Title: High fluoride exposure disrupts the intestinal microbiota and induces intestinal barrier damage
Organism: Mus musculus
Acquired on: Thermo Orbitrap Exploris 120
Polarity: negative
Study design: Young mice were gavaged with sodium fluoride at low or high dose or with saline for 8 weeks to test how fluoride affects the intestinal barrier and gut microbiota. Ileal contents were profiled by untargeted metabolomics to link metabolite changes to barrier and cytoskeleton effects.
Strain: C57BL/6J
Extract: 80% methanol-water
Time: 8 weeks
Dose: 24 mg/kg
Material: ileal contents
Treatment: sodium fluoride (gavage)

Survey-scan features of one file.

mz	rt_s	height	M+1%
371.128	226	4.6e5	-
385.186	227	1.8e6	20
524.298	227	9.8e5	-
679.150	227	6.3e5	-
408.205	227	5.8e5	-
565.191	227	5.3e5	-
615.256	227	4.8e5	-
565.119	227	1.6e6	30
403.142	227	1.4e6	-
301.165	227	9.2e5	-
621.266	227	6.7e5	56
670.306	227	5.3e5	-
457.113	227	4.9e5	-
251.059	227	2.7e6	-
692.304	227	2.4e6	33
387.202	227	2.3e6	21
323.116	227	9.6e5	-
473.322	227	7.5e5	-
234.056	227	6.3e5	-
499.218	227	5.8e5	-
648.299	227	5.0e5	55
400.106	227	4.5e5	-
245.092	228	2.5e6	17
535.107	228	1.1e6	35
508.220	228	6.4e5	-
790.357	228	6.3e5	-
568.256	228	6.2e5	49
411.183	228	5.4e5	58
125.068	228	7.5e5	-
164.836	228	4.5e5	-
289.083	228	4.5e5	-
718.383	228	4.3e5	-
220.061	228	1.7e6	-
904.936	228	1.5e6	66
287.611	228	6.4e5	-
663.803	228	4.8e5	-
281.114	228	4.3e5	-
344.653	228	2.3e6	-
75.261	228	2.1e6	-
654.298	228	1.0e6	27
